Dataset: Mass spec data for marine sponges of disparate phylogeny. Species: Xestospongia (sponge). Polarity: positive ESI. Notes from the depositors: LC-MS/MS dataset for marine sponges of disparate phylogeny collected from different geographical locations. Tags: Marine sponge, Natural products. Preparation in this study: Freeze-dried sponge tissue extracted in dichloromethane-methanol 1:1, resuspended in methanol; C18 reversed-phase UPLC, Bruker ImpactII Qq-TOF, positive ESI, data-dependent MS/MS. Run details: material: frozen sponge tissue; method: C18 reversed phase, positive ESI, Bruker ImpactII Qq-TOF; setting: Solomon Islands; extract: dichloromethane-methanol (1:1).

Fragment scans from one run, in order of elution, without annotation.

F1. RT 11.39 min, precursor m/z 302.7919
302.7920;100.0
92.0493;3.3
85.0760;3.1
95.0856;2.6
190.1591;2.6
106.0651;2.3

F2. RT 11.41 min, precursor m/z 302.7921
302.7921;100.0
127.0861;4.7
81.0697;3.6
85.0763;3.6
106.0649;3.4
190.1586;3.0
214.1550;2.8
93.0574;2.6
92.0502;2.6
95.0856;2.5
79.0549;2.2
140.1435;2.2

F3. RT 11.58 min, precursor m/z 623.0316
623.0328;100.0
540.0070;91.2
477.9895;50.0
558.0178;38.0
393.9718;35.8
475.9946;33.6
455.9883;30.0
331.9547;20.8
413.9774;19.8
415.9739;19.1
351.9603;16.1
289.9432;14.2
541.0099;13.3
457.9836;10.3
125.9915;9.4
290.9276;8.9
373.9643;8.6
269.9372;8.5

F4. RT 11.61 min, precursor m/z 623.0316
540.0066;100.0
623.0334;94.7
477.9911;41.0
393.9710;36.7
475.9945;34.4
558.0180;33.3
455.9883;26.1
413.9787;20.9
331.9543;20.5
351.9609;16.6
415.9725;16.2
289.9435;12.6
269.9366;9.3
541.0085;9.2
457.9836;8.6
353.9562;8.1
125.9918;8.0
395.9682;7.9

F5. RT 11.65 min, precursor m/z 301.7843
301.7852;100.0
168.1749;32.2
127.0872;30.5
85.0769;28.3
184.1439;23.2
214.1560;23.0
106.0656;22.9
140.1431;22.0
154.1587;21.6
196.2054;21.1
142.1330;19.9

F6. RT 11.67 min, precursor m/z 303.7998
303.8000;100.0
85.0762;5.7
301.7851;5.6
127.0866;5.3
196.2053;3.1
140.1432;3.0
168.1748;2.9
214.1552;2.8
154.1585;2.7
156.1494;2.6
184.1444;2.3
302.2859;2.3
106.0654;2.3
142.1343;2.2
166.1344;2.1
224.2377;1.9
92.0494;1.9
141.1016;1.8

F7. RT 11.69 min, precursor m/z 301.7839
301.7845;100.0
85.0763;51.4
127.0866;42.6
214.1548;37.7
224.2369;36.3
154.1591;34.2
106.0656;33.8
190.1589;32.8
168.1749;32.7
142.1344;28.5
184.1438;27.3
166.1337;26.6
141.1026;25.6
196.2059;23.0

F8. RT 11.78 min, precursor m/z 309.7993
309.8004;100.0
106.0652;11.0
190.1596;9.8
92.0501;7.8
120.0808;6.0

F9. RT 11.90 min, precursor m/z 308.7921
308.7925;100.0
106.0649;4.3
85.0764;4.0
127.0867;2.9

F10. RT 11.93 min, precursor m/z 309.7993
309.7996;100.0
127.0871;4.5
106.0652;4.0
214.1555;3.3
95.0854;3.1
85.0769;3.0
81.0701;2.8
142.1336;2.8

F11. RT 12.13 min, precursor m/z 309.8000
309.8002;100.0
85.0761;4.5
127.0869;3.0
106.0653;3.0
81.0699;2.9
142.1342;2.7
93.0571;2.4
214.1549;2.3
184.1450;2.2
190.1581;2.1
95.0853;2.1
166.1341;1.8
92.0496;1.8
194.1892;1.8
156.1497;1.7
154.1588;1.7
168.1746;1.7
140.1438;1.7

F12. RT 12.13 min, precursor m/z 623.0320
623.0322;100.0
540.0061;72.7
477.9897;32.4
558.0167;27.8
475.9934;25.3
393.9712;24.0
455.9875;22.7
331.9535;17.8
413.9769;17.2
415.9720;16.9
351.9601;12.5
289.9438;9.3
457.9843;8.0
541.0098;7.7
353.9551;6.9
329.9577;6.1
333.9507;5.9
395.9666;5.8

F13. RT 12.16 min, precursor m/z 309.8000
309.8002;100.0
85.0763;2.7
214.1555;2.6
81.0695;2.6
127.0865;2.5
106.0654;1.9
92.0497;1.9
142.1338;1.8
181.0853;1.6
222.2220;1.5

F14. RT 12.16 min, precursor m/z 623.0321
623.0323;100.0
540.0059;68.2
477.9893;33.9
558.0172;24.5
393.9703;22.8
475.9941;22.5
455.9874;21.0
331.9543;15.9
415.9729;15.1
413.9771;14.6
351.9589;9.5
269.9373;8.3
289.9428;8.0
541.0090;6.5
125.9917;6.3
395.9650;6.2
457.9838;6.2
373.9639;5.8

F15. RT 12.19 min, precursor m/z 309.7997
309.8004;100.0
85.0764;3.0
127.0874;2.3
107.0490;2.2
214.1565;1.8
181.0860;1.8
106.0655;1.8
194.1901;1.6
156.1492;1.6
190.1593;1.5
81.0703;1.5
142.1346;1.5
140.1441;1.5
93.0580;1.4

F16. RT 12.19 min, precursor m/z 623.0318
623.0330;100.0
540.0078;71.5
477.9897;37.0
393.9709;30.3
558.0159;29.8
475.9948;25.7
455.9876;21.6
331.9541;17.1
415.9742;15.0
413.9768;14.6
351.9597;10.5
541.0103;9.5
289.9442;8.5
457.9840;7.0
125.9914;6.5
353.9559;6.4
329.9590;6.4
291.9409;6.3

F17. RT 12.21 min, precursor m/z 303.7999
303.8003;100.0
85.0763;3.3
106.0651;3.2
190.1591;2.7
182.1908;2.5
214.1552;2.5
127.0866;2.5
93.0573;1.9
92.0497;1.8

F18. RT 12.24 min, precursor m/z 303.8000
303.8003;100.0
106.0653;4.8
214.1554;3.9
85.0765;3.3
190.1601;3.1
92.0496;3.1
127.0871;3.1
142.1348;2.3
168.1750;2.3
184.0735;2.2
182.1907;2.2
156.1493;2.0

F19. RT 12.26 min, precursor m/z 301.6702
106.0658;100.0
92.0496;69.2
190.1595;63.7
214.1543;61.0
85.0767;59.9

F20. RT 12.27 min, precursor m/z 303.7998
303.8004;100.0
85.0759;4.7
214.1556;3.8
93.0573;3.6
106.0650;3.6
127.0867;3.3
104.1072;3.0
184.0732;2.9
92.0494;2.7
190.1574;2.2

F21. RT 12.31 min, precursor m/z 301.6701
106.0654;100.0
127.0862;82.8
190.1592;80.1
92.0498;76.6

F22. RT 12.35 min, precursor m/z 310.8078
310.8079;100.0
85.0764;5.5
308.7926;5.2
127.0867;5.0
214.1552;3.7
168.1748;3.6
106.0653;3.2
309.2939;3.2
142.1343;3.0
154.1597;2.6
140.1430;2.2
190.1590;2.2
156.1492;2.0
166.1342;1.9
196.2068;1.8
184.1431;1.7
141.1021;1.7
92.0497;1.7

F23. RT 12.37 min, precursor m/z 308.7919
308.7926;100.0
85.0763;60.0
127.0865;55.4
214.1555;51.1
140.1431;46.4
142.1339;43.7
196.2063;40.8
154.1591;39.5
184.1449;36.2
168.1744;32.8
224.2368;32.6
222.2215;26.7

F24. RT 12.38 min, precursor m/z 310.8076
310.8084;100.0
85.0762;4.6
127.0870;3.4
308.7930;3.3
214.1555;3.3
168.1750;2.5
154.1596;2.3
106.0653;2.3
184.1449;2.2
196.2057;2.2
140.1436;2.2
182.1905;2.1
142.1338;2.0
156.1493;1.9
166.1341;1.8
309.2943;1.6
224.2383;1.6
141.1028;1.5

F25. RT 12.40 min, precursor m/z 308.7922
308.7920;100.0
214.1557;59.6
85.0759;58.9
196.2062;49.3
127.0865;47.9
168.1748;46.9
154.1592;41.3
184.1443;41.1
142.1337;36.2
156.1494;33.2
182.1905;25.5
140.1432;24.9

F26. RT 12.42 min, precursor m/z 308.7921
308.7937;100.0
85.0762;89.7
214.1550;75.2
127.0868;63.0
196.2060;56.9
142.1346;49.2
140.1430;46.9
184.1443;45.0
168.1746;44.3
182.1909;40.8
99.0920;40.0
93.0577;36.9
224.2368;36.5
154.1589;36.0
141.1032;34.1
92.0503;33.9
156.1488;32.5
190.1591;30.9

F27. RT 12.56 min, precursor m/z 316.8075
316.8077;100.0
106.0651;3.2
85.0756;2.7

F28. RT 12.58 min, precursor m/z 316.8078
316.8083;100.0
85.0770;2.9
127.0874;2.5

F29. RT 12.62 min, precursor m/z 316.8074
316.8079;100.0
85.0760;3.6

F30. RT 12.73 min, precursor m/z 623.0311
623.0328;100.0
540.0071;91.6
477.9908;39.3
393.9715;33.8
475.9950;33.3
455.9873;31.4
558.0189;30.8
351.9598;20.2
413.9772;20.2
415.9738;18.0
331.9539;15.5
541.0095;14.1
289.9439;12.8
620.6081;11.0
269.9366;10.5
353.9561;8.0
224.2368;7.6
290.9276;7.5
